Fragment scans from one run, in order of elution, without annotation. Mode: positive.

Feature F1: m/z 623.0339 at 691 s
<pre>
261.097 , 2738
310.915 , 2588
352.019 , 2768
393.883 , 2946
455.989 , 2828
476.009 , 3570
477.996 , 2708
478.023 , 3540
478.971 , 4045
539.801 , 3393
539.883 , 2976
539.946 , 4671
540.021 , 10000
558.026 , 8241
</pre>

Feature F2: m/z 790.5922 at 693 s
<pre>
123.984 , 1541
134.997 , 985
406.293 , 1101
420.257 , 3210
421.267 , 1367
588.970 , 834
595.012 , 1055
722.432 , 1031
722.467 , 1831
722.596 , 10000
723.602 , 6221
724.598 , 2028
752.870 , 1124
788.601 , 1310
</pre>

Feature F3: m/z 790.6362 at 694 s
<pre>
146.002 , 2255
420.186 , 3193
420.299 , 2776
657.531 , 2192
722.462 , 7622
722.517 , 4844
722.598 , 10000
722.734 , 6387
723.463 , 3757
723.490 , 3633
723.545 , 2588
723.598 , 3862
723.682 , 2338
723.758 , 5322
</pre>

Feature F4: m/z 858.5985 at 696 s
<pre>
163.033 , 815
184.973 , 767
327.242 , 807
330.987 , 625
420.259 , 1187
421.268 , 538
587.545 , 562
605.249 , 593
669.221 , 704
689.430 , 562
722.625 , 10000
723.628 , 4810
778.841 , 641
790.442 , 601
</pre>

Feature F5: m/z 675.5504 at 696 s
<pre>
227.127 , 1658
238.037 , 1039
279.130 , 1306
406.325 , 1390
509.207 , 1039
561.413 , 1172
562.076 , 1105
562.403 , 1575
563.423 , 2161
620.050 , 1105
657.014 , 1290
672.415 , 1105
673.533 , 6650
675.547 , 10000
</pre>

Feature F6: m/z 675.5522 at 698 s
<pre>
157.083 , 1179
172.017 , 2322
273.201 , 1285
283.148 , 1517
335.935 , 1143
545.923 , 1428
563.442 , 1339
563.520 , 1285
611.073 , 1517
613.498 , 1250
672.547 , 1214
672.705 , 1196
673.551 , 4036
675.556 , 10000
</pre>

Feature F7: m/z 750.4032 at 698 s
<pre>
226.951 , 867
475.997 , 1271
495.355 , 1164
569.280 , 998
679.525 , 1188
681.279 , 1199
694.349 , 1116
709.379 , 10000
710.388 , 5381
711.363 , 2600
711.401 , 4133
712.373 , 2303
725.825 , 1188
747.482 , 998
</pre>

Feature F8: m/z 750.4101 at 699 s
<pre>
286.117 , 651
349.198 , 609
511.133 , 692
512.155 , 651
709.378 , 10000
710.318 , 692
710.390 , 3772
710.670 , 609
711.385 , 5273
712.390 , 1013
746.664 , 857
747.641 , 717
748.623 , 609
748.771 , 700
</pre>

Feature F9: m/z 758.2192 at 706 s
<pre>
149.044 , 4553
167.052 , 4360
207.028 , 3406
221.082 , 3479
225.040 , 4404
239.096 , 3406
281.050 , 10000
282.051 , 4082
283.051 , 4993
299.060 , 9663
341.017 , 6138
415.035 , 6899
429.083 , 6079
430.080 , 3406
</pre>

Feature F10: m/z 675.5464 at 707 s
<pre>
158.984 , 4304
205.115 , 2781
256.225 , 3811
293.204 , 3184
367.175 , 3228
393.316 , 3095
433.272 , 3811
439.190 , 4441
540.932 , 2736
563.421 , 10000
588.399 , 3811
589.246 , 2243
607.000 , 2512
673.501 , 2736
</pre>

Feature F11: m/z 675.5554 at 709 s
<pre>
234.974 , 949
273.026 , 973
295.069 , 807
320.150 , 842
333.137 , 1008
350.998 , 807
471.240 , 984
509.208 , 830
563.420 , 1946
565.448 , 961
644.820 , 783
652.436 , 807
672.706 , 783
675.548 , 10000
</pre>

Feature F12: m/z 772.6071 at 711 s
<pre>
132.984 , 1472
190.967 , 947
214.069 , 947
220.985 , 986
226.957 , 1050
301.006 , 1152
402.287 , 1063
657.414 , 960
704.618 , 10000
705.311 , 1229
705.619 , 7002
706.644 , 2356
711.514 , 973
733.100 , 1460
</pre>

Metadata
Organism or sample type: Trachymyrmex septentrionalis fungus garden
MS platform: maXis
This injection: extract: dichloromethane-methanol 2:1; latitude and longitude as deposited: 30.44 N, 84.50 W; method: reverse phase C18, ESI positive, maXis Q-TOF; material: fungus garden
Dataset: IIN - Fungus-growing T. septentrionalis Gardens Extracts LC-MS/MS
